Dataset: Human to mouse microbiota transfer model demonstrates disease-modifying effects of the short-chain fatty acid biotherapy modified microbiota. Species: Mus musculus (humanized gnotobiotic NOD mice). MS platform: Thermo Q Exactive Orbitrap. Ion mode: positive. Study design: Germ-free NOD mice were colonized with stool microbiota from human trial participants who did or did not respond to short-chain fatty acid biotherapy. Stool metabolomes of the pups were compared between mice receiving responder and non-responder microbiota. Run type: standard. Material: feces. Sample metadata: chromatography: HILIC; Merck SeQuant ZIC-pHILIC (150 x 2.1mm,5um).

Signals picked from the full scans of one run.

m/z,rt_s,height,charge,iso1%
212.062,784,3.1e5,-,-
135.065,784,3.0e5,-,-
172.133,784,2.8e5,-,-
298.180,784,2.6e5,-,-
301.123,784,2.3e5,-,-
274.077,784,2.1e5,-,-
162.056,784,1.7e5,-,-
182.082,784,1.2e5,-,-
162.139,785,4.8e5,-,-
258.149,785,3.8e5,-,-
171.096,785,1.4e5,-,-
564.835,785,1.4e5,-,-
360.181,785,1.1e5,-,-
174.113,785,1.1e5,-,-
191.032,786,3.4e5,-,-
352.254,786,3.4e5,-,-
170.103,786,1.6e5,-,-
228.902,786,1.4e5,-,-
193.134,786,1.1e5,-,-
153.076,787,5.9e5,-,-
552.812,787,2.1e5,-,-
117.055,787,2.0e5,-,-
766.805,787,1.4e5,-,-
95.061,787,1.4e5,-,-
130.958,787,1.2e5,-,-
212.117,788,4.7e5,-,-
480.822,788,1.5e5,-,-
968.777,788,1.4e5,-,-
212.018,788,1.3e5,-,-
106.086,788,9.5e4,-,-
212.057,789,2.4e5,-,-
162.086,789,1.8e5,-,-
277.731,789,1.6e5,-,-
129.957,789,1.5e5,-,-
358.894,789,1.4e5,-,-
738.812,789,1.4e5,-,-
486.836,789,1.4e5,-,-
413.791,789,1.2e5,-,-
141.066,789,9.7e4,-,-
212.128,789,2.4e5,-,-
407.110,789,1.1e5,-,-
373.259,789,9.9e4,-,-
172.170,789,9.8e4,-,-
340.192,790,2.2e5,-,-
697.540,790,2.1e5,-,-
621.856,790,1.5e5,-,-
340.093,790,1.1e5,-,-
111.044,790,1.1e5,-,-
213.123,791,1.4e5,-,-
294.207,791,1.3e5,-,-
142.117,791,1.3e5,-,-
643.837,791,1.0e5,-,-
298.181,791,9.2e4,-,-
148.097,792,6.6e5,-,-
212.079,792,3.6e5,-,-
155.082,793,2.0e5,-,-
256.059,793,1.8e5,-,-
630.776,793,1.6e5,-,-
216.124,793,1.1e5,-,-
111.055,793,1.0e5,-,-
239.149,793,9.2e4,-,-
442.902,794,1.7e5,-,-
147.169,794,1.2e5,-,-
212.052,794,1.1e5,-,-
629.841,794,1.0e5,-,-
710.817,794,9.8e4,-,-
342.266,795,1.5e5,-,-
120.102,795,1.2e5,-,-
758.821,795,1.2e5,-,-
173.081,795,9.2e4,-,-
224.102,796,1.1e5,-,-
413.860,796,1.1e5,-,-
148.040,796,1.0e5,-,-
822.796,796,9.8e4,-,-
212.135,797,3.4e5,-,-
313.176,797,1.1e5,-,-
340.340,798,1.9e5,-,-
1052.761,798,9.6e4,-,-
1030.777,799,1.3e5,-,-
769.811,799,1.1e5,-,-
174.186,800,3.9e5,-,-
142.123,800,1.4e5,-,-
766.805,800,1.1e5,-,-
227.199,800,1.0e5,-,-
212.058,802,3.2e5,-,-
340.328,802,1.6e5,-,-
900.761,802,1.1e5,-,-
212.074,803,4.5e5,-,-
376.176,803,2.1e5,-,-
648.817,803,1.4e5,-,-
705.840,803,1.4e5,-,-
231.134,803,1.1e5,-,-
142.098,803,1.1e5,-,-
850.788,803,1.1e5,-,-
235.118,803,1.0e5,-,-
168.066,803,1.0e5,-,-
472.378,803,9.9e4,-,-
183.102,803,9.1e4,-,-
212.129,804,3.3e5,-,-
248.094,804,1.1e5,-,-
676.811,804,1.0e5,-,-
317.173,804,1.0e5,-,-
462.851,804,9.8e4,-,-
530.830,804,9.5e4,-,-
88.076,805,2.0e5,-,-
230.083,805,9.2e4,-,-
946.795,806,9.7e4,-,-
500.860,807,1.0e5,-,-
128.082,807,9.3e4,-,-
268.191,808,1.1e5,-,-
376.860,808,1.0e5,-,-
542.855,808,1.0e5,-,-
260.053,809,6.4e5,-,-
245.083,809,2.5e5,-,-
117.139,810,4.1e5,-,-
142.087,810,1.6e5,-,-
261.121,810,9.9e4,-,-
396.868,810,9.2e4,-,-
96.957,811,3.1e5,-,-
326.072,811,1.3e5,-,-
145.069,812,1.9e5,-,-
160.097,812,1.7e5,-,-
187.145,812,9.6e4,-,-
103.123,812,9.2e4,-,-
212.063,812,3.7e5,-,-
184.059,812,3.4e5,-,-
340.190,812,1.9e5,-,-
470.338,812,9.8e4,-,-
379.238,812,9.6e4,-,-
116.071,813,4.6e5,-,-
455.167,813,2.4e5,-,-
187.080,813,1.3e5,-,-
206.040,814,3.7e5,-,-
228.023,814,3.5e5,-,-
268.015,814,2.9e5,-,-
276.087,814,1.4e5,-,-
268.104,814,1.4e5,-,-
235.689,814,1.3e5,-,-
135.044,814,9.3e4,-,-
233.043,815,3.0e5,-,-
348.258,815,9.7e4,-,-
340.294,816,1.6e5,-,-
462.351,816,1.5e5,-,-
333.987,817,2.2e5,-,-
98.060,817,2.2e5,-,-
166.975,817,1.3e5,-,-
212.112,818,6.1e5,-,-
300.707,818,2.0e5,-,-
212.014,818,1.5e5,-,-
104.078,818,1.4e5,-,-
227.139,818,1.2e5,-,-
293.991,818,1.1e5,-,-
182.024,818,9.9e4,-,-
500.860,818,9.6e4,-,-
212.174,819,1.2e5,-,-
180.087,819,9.3e4,-,-
258.095,820,2.8e5,-,-
359.963,820,1.7e5,-,-
161.092,820,1.6e5,-,-
253.999,820,1.5e5,-,-
453.410,820,1.2e5,-,-
250.189,820,1.0e5,-,-
287.975,820,9.3e4,-,-
251.054,821,1.2e5,-,-
212.079,822,4.4e5,-,-
236.073,822,4.2e5,-,-
212.123,822,3.0e5,-,-
188.027,822,2.2e5,-,-
321.987,822,1.3e5,-,-
348.071,823,4.4e5,-,-
203.053,823,3.6e5,-,-
252.145,823,3.1e5,-,-
340.226,823,2.2e5,-,-
145.097,823,1.8e5,-,-
132.076,823,1.8e5,-,-
353.947,823,9.3e4,-,-
315.159,823,9.2e4,-,-
192.175,824,6.5e5,-,-
212.135,824,3.0e5,-,-
212.179,824,1.5e5,-,-
242.223,824,1.3e5,-,-
138.092,824,9.6e4,-,-
86.060,825,3.1e5,-,-
281.994,825,1.8e5,-,-
146.081,825,1.1e5,-,-
149.118,825,1.1e5,-,-
373.259,825,1.0e5,-,-
199.170,825,9.5e4,-,-
313.176,826,1.1e5,-,-
115.123,826,9.3e4,-,-
133.064,826,9.3e4,-,-
240.143,826,9.2e4,-,-
343.154,827,3.3e5,-,-
176.030,828,2.2e5,-,-
216.022,828,1.8e5,-,-
132.055,829,1.3e5,-,-
215.176,829,1.1e5,-,-
166.108,829,9.1e4,-,-
309.049,830,3.7e5,-,-
340.330,830,1.8e5,-,-
340.179,830,1.1e5,-,-
227.152,830,9.5e4,-,-
157.170,831,4.5e5,-,-
302.565,831,1.7e5,-,-
307.213,831,1.5e5,-,-
123.044,832,1.4e5,-,-
398.325,832,9.9e4,-,-
331.031,833,1.9e5,-,-
340.316,833,1.6e5,-,-
682.824,833,1.2e5,-,-
226.180,833,9.7e4,-,-
353.013,834,1.2e5,-,-
884.796,834,1.1e5,-,-
663.848,834,1.1e5,-,-
900.760,834,9.9e4,-,-
365.207,834,9.3e4,-,-
374.994,834,9.3e4,-,-
193.179,835,1.1e5,-,-
246.134,835,1.0e5,-,-
174.113,836,1.3e5,-,-
213.196,836,1.2e5,-,-
778.830,836,1.1e5,-,-
710.817,836,9.5e4,-,-
270.895,836,9.1e4,-,-
626.832,837,1.0e5,-,-
340.294,838,2.1e5,-,-
564.834,838,1.5e5,-,-
226.109,838,1.2e5,-,-
416.156,839,1.0e5,-,-
165.076,841,3.9e5,-,-
200.113,841,3.8e5,-,-
129.055,841,2.9e5,-,-
279.159,841,2.7e5,-,-
274.171,841,1.3e5,-,-
592.830,841,9.5e4,-,-
212.068,842,2.7e5,-,-
340.328,842,1.9e5,-,-
340.204,842,1.7e5,-,-
212.056,842,1.4e5,-,-
392.288,842,1.3e5,-,-
304.087,842,1.2e5,-,-
732.798,842,1.1e5,-,-
508.847,842,1.0e5,-,-
227.051,843,1.7e5,-,-
690.806,843,1.0e5,-,-
122.547,843,9.8e4,-,-
738.812,843,9.7e4,-,-
340.180,844,1.0e5,-,-
258.111,845,5.3e5,-,-
232.082,845,1.8e5,-,-
453.410,845,1.3e5,-,-
453.278,845,1.2e5,-,-
277.731,845,1.0e5,-,-
374.858,846,4.0e5,-,-
213.123,846,1.2e5,-,-
302.565,846,1.1e5,-,-
212.079,848,3.0e5,-,-
261.121,848,1.1e5,-,-
900.762,849,1.1e5,-,-
257.100,849,9.8e4,-,-
304.249,849,9.6e4,-,-
186.124,850,1.3e5,-,-
132.102,850,1.1e5,-,-
174.161,851,5.9e5,-,-
163.076,851,4.2e5,-,-
524.812,851,1.1e5,-,-
307.213,851,1.1e5,-,-
142.098,851,9.7e4,-,-
590.857,851,9.5e4,-,-
122.081,851,9.5e4,-,-
212.112,852,3.2e5,-,-
129.102,852,1.7e5,-,-
212.175,852,1.2e5,-,-
252.159,852,1.0e5,-,-
365.207,852,1.0e5,-,-
493.813,852,9.9e4,-,-
132.965,852,9.2e4,-,-
308.886,853,4.8e5,-,-
88.076,853,2.1e5,-,-
126.066,853,1.0e5,-,-
648.817,854,1.4e5,-,-
196.082,854,1.0e5,-,-
356.856,854,1.0e5,-,-
228.232,854,1.0e5,-,-
89.071,855,4.6e5,-,-
102.034,855,2.0e5,-,-
202.144,855,1.4e5,-,-
502.833,855,1.2e5,-,-
816.781,855,1.2e5,-,-
340.191,856,3.0e5,-,-
212.123,856,2.2e5,-,-
340.316,856,2.0e5,-,-
414.851,856,2.0e5,-,-
227.139,856,1.3e5,-,-
126.055,856,9.7e4,-,-
216.160,856,9.4e4,-,-
453.278,857,1.3e5,-,-
174.088,857,1.2e5,-,-
186.945,857,1.1e5,-,-
262.144,857,1.0e5,-,-
348.258,857,1.0e5,-,-
228.123,857,9.8e4,-,-
608.795,857,9.7e4,-,-
166.108,857,9.4e4,-,-
362.242,858,1.7e5,-,-
480.822,858,1.6e5,-,-
702.496,858,1.0e5,-,-
160.134,858,1.0e5,-,-
168.069,859,1.0e5,-,-
542.854,861,1.3e5,-,-
322.080,861,1.1e5,-,-
352.876,864,1.9e5,-,-
277.731,864,1.1e5,-,-
226.937,864,9.5e4,-,-
136.076,865,9.7e5,1,11
129.055,865,7.7e5,1,6
164.092,865,4.7e5,-,-
111.044,865,3.6e5,-,-
219.048,865,3.0e5,-,-
213.011,865,2.4e5,-,-
318.976,865,1.3e5,-,-
185.022,865,1.3e5,-,-
113.071,865,1.2e5,-,-
380.135,865,1.2e5,-,-
101.060,866,3.1e5,-,-
212.061,866,3.0e5,-,-
120.066,866,1.6e5,-,-
103.123,866,1.1e5,-,-
191.030,867,1.4e5,-,-
161.092,867,1.2e5,-,-
324.860,867,9.2e4,-,-
340.294,869,2.1e5,-,-
392.826,869,1.0e5,-,-
253.004,870,1.3e5,-,-
249.158,870,9.4e4,-,-
244.202,871,3.1e5,-,-
235.118,871,1.3e5,-,-
270.896,871,1.0e5,-,-
326.853,871,9.8e4,-,-
170.141,871,9.3e4,-,-
220.888,872,1.1e5,-,-
210.149,873,1.2e5,-,-
317.173,873,1.1e5,-,-
217.130,874,3.2e5,-,-
212.056,874,1.3e5,-,-
307.213,875,1.3e5,-,-
453.410,877,1.4e5,-,-
900.759,878,9.4e4,-,-
816.780,878,9.2e4,-,-
186.913,879,1.4e5,-,-
286.860,879,1.1e5,-,-
250.189,879,1.1e5,-,-
626.832,879,9.2e4,-,-
208.939,880,9.6e4,-,-
228.902,880,9.2e4,-,-
89.071,881,4.3e5,-,-
132.077,881,3.3e5,-,-
88.076,881,2.0e5,-,-
173.021,881,2.0e5,-,-
225.197,881,1.5e5,-,-
212.176,881,1.2e5,-,-
198.186,881,1.1e5,-,-
195.003,883,1.0e5,-,-
710.817,883,1.0e5,-,-
90.055,884,4.5e5,-,-
418.849,884,1.4e5,-,-
227.199,884,1.2e5,-,-
227.139,884,9.3e4,-,-
228.098,884,1.8e5,-,-
158.082,885,1.4e5,-,-
224.186,885,1.1e5,-,-
453.278,886,1.4e5,-,-
113.054,886,1.3e5,-,-
156.077,888,5.4e5,-,-
158.118,888,4.0e5,-,-
368.031,888,1.7e5,-,-
519.152,888,1.6e5,-,-
212.057,888,1.5e5,-,-
158.165,888,1.2e5,-,-
398.325,888,1.1e5,-,-
130.134,888,1.0e5,-,-
177.103,888,1.0e5,-,-
652.760,888,9.9e4,-,-
348.257,888,9.9e4,-,-
90.055,889,7.7e5,-,-
352.028,889,4.3e5,-,-
374.010,889,3.4e5,-,-
212.033,889,1.1e5,-,-
212.135,890,1.9e5,-,-
429.968,890,9.8e4,-,-
395.993,891,1.3e5,-,-
407.985,891,1.1e5,-,-
346.021,891,1.0e5,-,-
212.014,891,9.6e4,-,-
330.046,892,9.3e5,-,-
148.061,892,1.9e5,-,-
732.798,892,9.5e4,-,-
212.068,893,2.4e5,-,-
340.204,893,2.1e5,-,-
163.133,893,1.1e5,-,-
